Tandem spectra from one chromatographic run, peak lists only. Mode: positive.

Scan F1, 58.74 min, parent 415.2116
56.991:6 70.946:6 73.021:48 86.002:7 91.019:39 102.077:5 119.051:69 344.959:100 380.300:7 397.108:6

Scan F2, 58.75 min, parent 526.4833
65.039:28 83.105:93 90.918:42 99.100:28 101.907:26 182.132:43 209.035:50 225.108:26 229.180:24 230.886:34 292.759:49 300.824:47 312.214:47 341.138:56 347.946:37 360.813:39 375.390:25 386.865:24 391.473:46 394.687:65 408.830:24 416.512:81 426.876:100 427.478:37 430.757:27 454.897:39 459.518:27 518.440:28

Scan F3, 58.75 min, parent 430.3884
70.966:18 72.029:16 72.975:20 74.088:8 91.017:27 98.998:29 115.010:8 138.986:17 140.032:10 148.932:16 166.901:14 168.103:13 183.857:10 203.006:35 204.102:43 205.015:17 215.799:16 216.117:27 221.162:8 224.996:11 316.890:11 342.152:19 358.840:18 359.144:28 359.981:100 360.391:21 364.759:8 372.149:13

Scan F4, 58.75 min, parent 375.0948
56.911:8 64.888:7 72.953:24 84.092:10 91.046:27 99.090:100 99.899:11 121.080:24 126.917:7 192.187:7 213.250:7 216.939:14 261.794:13 272.906:8 287.088:24 288.087:8 289.113:17 297.025:7 305.126:11 306.841:8 312.198:10 317.082:11 331.023:9 332.983:11 339.187:8 357.135:29 358.208:7 358.915:8

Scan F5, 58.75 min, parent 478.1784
72.984:18 149.003:52 150.982:25 167.025:43 167.890:10 169.022:17 221.003:53 222.065:22 223.154:58 225.120:52 225.992:24 227.036:66 239.084:86 240.065:25 241.049:65 281.074:12 295.095:38 296.007:31 297.158:60 299.138:48 299.829:12 300.209:12 300.914:69 315.025:14 369.060:13 370.423:10 371.119:100 478.177:16

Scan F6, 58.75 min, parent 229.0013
54.937:52 56.009:19 69.018:40 70.063:28 71.947:19 95.082:20 98.947:13 100.085:100 108.074:54 109.080:77 112.925:19 114.074:21 115.024:40 116.020:30 135.139:21 141.845:19 147.934:32 149.067:21 149.989:15 150.952:17 156.098:16 173.944:18 176.937:18 184.117:56 193.815:16 201.943:59 211.960:57 219.972:21

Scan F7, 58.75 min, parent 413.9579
86.082:29 97.056:23 102.071:100 113.136:20 163.872:27 177.099:26 183.112:21 184.947:63 196.091:28 204.876:39 211.166:41 220.943:47 233.037:33 238.134:30 240.110:26 262.128:40 278.758:26 285.815:27 294.106:24 295.103:23 307.739:29 308.278:28 327.190:42 341.380:41 342.140:62 345.930:29 348.255:25 385.999:21

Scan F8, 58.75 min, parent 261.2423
57.018:37 69.045:39 94.926:31 97.080:18 99.022:22 109.048:22 112.025:44 113.139:28 113.967:32 131.052:20 131.848:36 135.133:20 141.950:24 145.084:23 148.958:75 154.977:39 159.124:26 159.982:100 170.114:31 176.073:24 187.155:31 197.208:22 202.069:33 205.054:22 213.976:34 216.021:67 219.145:38 243.094:54

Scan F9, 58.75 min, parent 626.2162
72.965:17 149.005:14 150.098:10 166.988:28 221.182:66 222.115:21 223.073:44 224.977:89 225.876:28 226.247:9 227.050:37 229.061:9 238.260:8 239.034:100 240.042:44 241.055:38 295.116:55 296.078:18 297.145:52 298.890:14 299.277:11 299.845:15 300.957:28 314.980:8 354.935:8 369.171:24 371.139:39 429.192:9

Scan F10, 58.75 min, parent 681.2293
72.988:16 127.068:18 166.896:23 183.940:14 221.075:56 225.084:100 226.896:17 239.078:43 285.138:17 295.100:24 298.835:37 299.185:25 342.085:16 355.249:24 371.227:12 436.303:12 443.718:13 463.063:14 465.965:15 476.072:18 499.710:13 520.062:28 535.832:12 553.168:11 565.251:24 602.774:19 604.043:14 661.365:14

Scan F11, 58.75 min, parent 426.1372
57.019:6 82.888:5 101.059:7 209.021:4 217.051:6 229.033:100 229.883:5 263.011:4 265.917:5 268.183:7 270.941:84 288.793:5 289.275:8 339.418:5 340.294:5 349.055:29 367.230:7 408.081:4 409.389:6

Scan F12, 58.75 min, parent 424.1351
99.031:100 125.921:4 227.191:6 239.933:5 256.904:5 261.279:5 291.948:4 312.012:4 312.824:5 351.973:5 388.351:4 407.087:11

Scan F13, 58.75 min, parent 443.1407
57.023:6 71.039:12 121.120:4 139.050:16 185.093:25 203.170:100 240.088:5

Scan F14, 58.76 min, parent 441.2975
98.987:100 352.109:30

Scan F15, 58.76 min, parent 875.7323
108.000:7 124.042:11 159.079:6 172.802:12 318.887:9 388.869:7 448.686:7 449.339:100 449.678:46 557.036:11 560.731:14 604.086:17 607.499:9 610.972:12 611.428:11 627.075:15 650.763:14 652.026:17 659.964:9 665.570:10 702.035:8 709.844:8 711.863:19 712.621:11 715.710:7 725.488:11 783.461:8 784.832:10

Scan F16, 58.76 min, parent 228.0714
54.985:100 56.038:56 57.079:25 69.032:6 71.031:10 72.919:16 74.046:7 81.036:6 82.984:30 84.082:26 84.919:7 88.054:20 95.029:14 105.019:6 109.027:10 123.108:11 124.030:7 129.954:5 133.926:5 148.919:4 151.091:5 172.142:8 200.059:13 210.095:12

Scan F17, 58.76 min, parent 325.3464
56.940:100 59.032:30 68.932:60 70.994:43 80.963:11 83.078:38 85.014:22 86.087:33 91.115:17 97.042:41 107.132:26 115.101:20 122.873:16 135.054:22 149.131:13 161.050:12 174.978:10 177.090:10 192.932:14 213.261:10 223.931:14 232.960:11 248.075:12 255.085:12 267.113:17 267.911:17 270.210:11 307.236:14

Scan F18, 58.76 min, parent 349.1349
56.962:25 58.944:9 81.015:7 85.109:7 95.082:6 97.116:4 109.099:6 111.099:6 113.044:5 137.013:9 139.110:4 147.042:100 147.960:4 149.008:35 229.097:42 230.849:4 240.973:5 260.897:5 267.053:6 270.980:5 303.115:5 331.153:9

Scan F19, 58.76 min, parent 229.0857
54.956:18 57.046:8 69.026:30 73.007:5 83.031:8 88.109:10 97.076:4 100.007:100 104.994:5 107.973:31 109.097:5 114.069:19 115.036:14 151.007:7

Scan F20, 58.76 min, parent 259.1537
55.009:65 71.078:30 83.044:44 86.063:46 95.019:32 99.008:52 100.967:49 101.939:25 109.027:25 111.020:98 114.929:23 127.963:24 129.016:74 133.102:39 138.997:33 141.045:33 146.961:21 149.126:33 157.072:75 158.912:100 160.915:33 166.998:37 175.153:48 185.093:50 200.899:30 213.001:55 215.036:94 241.062:38

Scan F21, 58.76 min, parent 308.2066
56.915:49 58.968:38 73.002:27 82.879:8 86.889:10 95.045:10 98.061:9 99.039:10 101.091:100 121.043:13 122.032:11 129.057:7 133.178:11 145.054:9 149.993:13 156.842:7 172.936:8 176.799:7 193.030:7 204.876:6 213.038:13 214.216:19 220.145:12 262.250:12 262.933:12 285.079:7 290.300:19 291.280:8

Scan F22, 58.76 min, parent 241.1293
54.972:38 68.916:71 70.952:27 72.985:16 80.965:24 82.976:68 85.058:46 91.030:22 95.099:53 97.042:36 99.021:24 100.119:21 105.004:35 107.103:16 108.929:16 111.045:18 112.956:18 114.007:17 123.159:19 125.031:21 135.129:21 137.035:17 142.031:20 149.087:15 196.996:23 205.171:16 213.122:34 223.071:100

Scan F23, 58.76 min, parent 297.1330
56.935:21 68.890:20 70.975:20 73.068:12 85.022:11 87.070:15 91.095:51 92.079:39 95.022:8 98.062:9 98.911:9 100.121:14 111.093:14 167.144:9 176.996:13 182.114:10 195.075:10 200.148:6 206.042:7 226.099:79 227.107:76 228.053:100 229.978:9 265.934:9 269.928:11 280.039:9 282.136:38 283.906:57

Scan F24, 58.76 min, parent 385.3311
73.101:18 91.041:16 98.982:13 149.000:19 167.012:14 221.075:42 224.978:100 227.060:18 238.964:48 281.048:5 295.120:13 299.016:29

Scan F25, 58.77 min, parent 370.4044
71.063:5 73.039:9 85.014:4 91.084:9 149.036:67 149.986:45 167.080:62 168.082:38 225.930:5 282.154:18 298.991:36 300.036:100 326.991:5 327.867:5 328.203:7

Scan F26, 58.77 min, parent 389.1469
56.969:22 72.974:13 90.982:39 101.099:19 111.049:45 123.097:12 128.946:100 130.001:40 146.862:50 148.180:14 149.041:40 166.898:18 221.793:25 223.205:60 224.050:22 225.052:23 227.095:68 228.862:31 241.027:27 247.789:15 269.062:16 285.718:19 298.108:13 298.754:29 302.960:14 347.113:14 356.037:42 371.144:12

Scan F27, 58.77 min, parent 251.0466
56.916:26 59.015:100 60.027:38 89.013:8 98.965:6 101.013:23 108.969:7 120.096:7 122.957:13 140.131:9 149.068:11 150.032:31 150.984:13 163.997:6 169.992:11 179.216:6 188.207:5 191.997:5 196.136:43 198.112:5 205.119:6 208.107:15 224.112:14 226.921:8 228.899:16 234.088:11 234.952:16 235.297:30

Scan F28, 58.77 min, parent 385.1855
72.994:21 74.024:8 90.998:17 98.980:12 99.932:6 145.018:11 148.970:20 150.005:9 162.919:12 166.951:14 167.975:10 216.844:9 219.034:31 221.126:23 222.034:36 225.040:76 225.940:100 226.911:12 227.968:17 239.010:21 240.063:70 244.782:21 245.087:11 262.951:26 296.098:20 299.103:12 300.022:34 314.067:8

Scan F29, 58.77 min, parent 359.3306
54.991:7 98.972:100 100.028:50 226.083:7 270.192:16

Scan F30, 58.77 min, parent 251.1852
56.934:63 58.917:100 85.064:9 89.029:16 93.035:10 95.072:12 107.138:12 149.041:39 150.085:10 152.054:19 163.031:28 170.191:10 173.100:17 179.031:10 193.060:25 196.088:76 197.225:11 206.098:20 207.813:10 208.120:20 210.125:11 216.214:14 223.860:16 224.276:22 228.818:24 229.135:13 233.908:10 235.130:75

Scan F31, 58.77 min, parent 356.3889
56.974:19 58.950:4 70.962:7 73.022:46 73.941:7 90.965:30 99.051:4 107.989:4 109.104:5 111.120:7 142.114:5 161.034:18 165.057:7 174.936:6 177.072:13 192.943:4 198.990:10 223.064:7 234.065:4 248.966:6 268.029:9 268.942:5 269.867:10 278.815:4 285.098:25 285.958:100 303.288:6 309.132:4

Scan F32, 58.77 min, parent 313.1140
54.950:83 79.047:5 81.003:46 91.020:78 92.076:44 99.033:13 149.036:31 150.005:23 225.080:100 225.994:5

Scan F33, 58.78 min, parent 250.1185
56.943:37 59.035:100 79.038:29 81.063:62 82.082:15 83.957:24 86.980:17 88.067:48 91.030:14 99.013:25 100.992:36 105.047:25 106.134:13 115.114:18 118.137:15 132.095:24 142.169:22 158.056:15 162.094:25 174.857:18 176.120:18 176.930:13 194.058:25 204.034:15 206.141:38 221.784:28 229.218:14 232.142:98

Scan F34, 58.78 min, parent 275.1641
56.901:100 71.022:25 81.104:38 85.030:27 93.042:23 95.082:24 104.950:30 106.978:58 109.108:51 110.915:28 121.071:60 145.162:37 149.157:75 159.023:28 164.878:24 172.958:25 196.840:21 201.228:54 205.029:33 215.104:24 217.267:31 219.135:22 221.115:33 228.931:32 232.881:28 247.269:40 251.757:22 257.089:70

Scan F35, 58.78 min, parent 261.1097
44.943:27 56.968:27 70.948:23 72.953:24 83.021:21 101.032:22 109.057:19 112.940:42 121.131:47 135.002:24 137.014:23 147.057:25 148.912:99 159.054:18 159.873:100 160.909:21 163.112:22 182.930:19 186.924:21 199.056:23 200.854:35 205.234:24 216.031:54 219.095:94 232.874:22 234.017:18 243.040:62 243.901:22

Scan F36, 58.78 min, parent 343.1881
56.923:9 68.886:6 71.008:10 73.046:66 73.891:6 83.103:15 90.993:43 91.920:5 92.972:14 98.996:8 100.857:16 105.005:52 111.050:6 123.099:8 128.888:6 143.166:12 147.158:5 163.049:100 177.228:6 202.005:18 202.968:7 220.154:27 227.003:5 259.100:9 283.282:9 285.153:7 325.323:8 327.140:26

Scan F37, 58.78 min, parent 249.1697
56.975:52 58.986:45 68.944:8 86.089:16 93.004:8 95.022:19 105.052:18 116.868:13 118.108:63 121.078:18 123.046:18 133.088:12 137.010:21 146.953:10 150.999:8 157.170:9 158.896:10 160.045:17 161.043:100 163.129:16 173.078:11 175.124:15 175.944:11 189.179:11 193.099:70 213.002:16 222.829:8 231.047:18

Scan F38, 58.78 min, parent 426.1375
56.946:10 71.046:16 121.074:10 139.073:28 185.139:25 203.136:100

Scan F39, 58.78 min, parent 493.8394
88.076:12 158.844:11 220.789:14 244.090:12 263.278:14 301.895:14 311.225:15 311.756:16 315.135:12 319.204:22 335.324:24 350.881:12 379.878:16 388.084:31 395.124:10 405.964:11 411.878:13 414.034:16 416.062:16 417.226:14 419.714:28 422.187:21 425.679:27 427.694:15 428.680:17 447.945:17 448.933:12 475.832:100

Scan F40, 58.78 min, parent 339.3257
54.908:28 56.957:94 69.077:75 71.054:57 73.038:42 81.089:22 83.109:53 85.051:100 97.025:50 100.114:25 101.076:36 101.978:21 111.125:28 121.044:24 125.058:22 132.868:28 142.140:19 159.133:22 163.164:20 189.112:18 191.158:18 213.889:20 217.226:23 242.890:27 249.271:18 254.874:20 302.963:32 321.386:48

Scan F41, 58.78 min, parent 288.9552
54.937:20 68.879:23 71.022:23 73.001:15 81.058:22 83.111:22 90.905:21 98.944:100 113.027:20 120.870:26 123.163:17 124.891:18 135.075:23 137.032:20 139.184:16 148.919:20 161.113:18 175.027:23 177.228:23 196.939:20 215.253:28 216.967:30 219.149:25 220.128:15 228.942:32 243.010:37 253.143:19 271.091:57

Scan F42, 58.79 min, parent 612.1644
72.986:18 91.117:11 148.870:9 167.103:14 221.045:24 222.128:8 223.080:19 239.110:23 240.204:12 281.141:7 284.972:10 286.069:10 287.075:30 296.896:8 298.882:27 299.323:6 300.125:13 301.060:26 344.375:6 347.109:7 355.063:70 356.049:35 356.931:100 357.337:24 384.236:7 392.080:6 403.126:7 490.940:10

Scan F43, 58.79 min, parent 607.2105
73.080:26 90.937:41 149.002:32 150.082:24 167.043:49 221.192:72 222.049:49 224.971:100 226.029:63 230.981:15 239.102:81 240.008:62 295.985:14 297.252:21 298.700:20 299.870:24 314.029:21 355.234:13 355.699:13 370.126:26 450.040:15 453.279:17 470.028:21 476.889:23 507.877:16 530.281:15 564.331:17 586.439:32

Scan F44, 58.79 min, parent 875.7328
121.117:12 333.234:10 371.807:16 384.314:15 385.026:8 390.119:8 449.054:11 449.429:100 449.759:11 450.432:76 490.890:12 519.392:10 552.597:14 558.717:13 571.459:11 620.605:11 654.327:10 655.956:10 658.764:9 662.805:13 672.900:8 678.721:8 680.662:9 702.214:9 705.947:9 745.279:9 808.877:14 831.349:9

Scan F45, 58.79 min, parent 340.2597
55.001:23 56.949:45 58.954:100 69.005:20 70.896:26 79.097:14 83.107:17 114.143:20 123.108:15 132.963:19 141.940:26 149.024:25 152.104:14 182.129:26 183.952:20 186.162:16 189.004:18 191.109:25 203.177:16 210.075:22 218.848:27 226.964:22 229.846:15 249.015:28 259.286:17 300.009:18 303.928:18 321.879:56

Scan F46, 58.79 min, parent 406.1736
68.942:21 71.016:25 72.908:27 90.990:25 128.041:34 149.898:25 169.103:20 223.110:100 224.065:29 225.065:56 226.099:23 226.982:74 228.026:26 228.735:27 229.036:83 234.137:26 238.823:22 239.251:26 241.173:27 242.174:38 243.083:27 244.289:36 274.162:28 301.082:42 341.959:20 346.293:43 388.214:20 389.291:25

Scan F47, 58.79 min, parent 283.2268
54.934:11 88.090:35 142.087:100

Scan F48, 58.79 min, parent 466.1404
73.054:22 90.896:24 120.013:24 134.867:13 148.894:17 160.855:12 184.110:15 188.946:13 212.231:17 215.132:16 224.970:15 226.954:15 319.245:13 335.116:29 343.978:17 344.316:27 344.799:16 357.652:14 360.010:15 361.089:81 361.985:34 362.938:74 376.400:16 394.025:12 409.957:51 430.947:12 433.034:54 466.139:100

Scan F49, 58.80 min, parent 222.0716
60.979:5 73.036:87 73.975:55 86.926:6 91.048:100 92.114:67 204.102:32 208.046:6

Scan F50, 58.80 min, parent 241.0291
56.949:100 69.000:71 71.019:41 73.055:13 82.970:49 85.083:25 95.006:36 97.116:43 100.035:15 100.945:19 104.979:55 107.057:36 110.912:16 112.981:13 120.855:23 125.072:19 135.086:30 140.968:13 145.073:14 156.915:19 158.973:21 171.069:15 181.043:14 185.160:39 195.139:14 205.159:19 213.073:61 223.142:72

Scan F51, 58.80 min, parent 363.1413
56.988:37 98.967:5 119.997:6 133.074:5 142.042:11 149.022:100 149.928:73 154.000:5 154.959:5 155.802:4 163.123:11 164.026:4 198.118:5 205.214:10 209.966:5 222.917:6 249.159:6 249.862:12 251.876:6 261.811:4 273.901:11 288.107:8 302.252:6 320.046:6 329.192:12 335.960:6 341.398:9 346.079:10

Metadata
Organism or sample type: Homo sapiens
Instrument: Orbitrap Eclipse
Sample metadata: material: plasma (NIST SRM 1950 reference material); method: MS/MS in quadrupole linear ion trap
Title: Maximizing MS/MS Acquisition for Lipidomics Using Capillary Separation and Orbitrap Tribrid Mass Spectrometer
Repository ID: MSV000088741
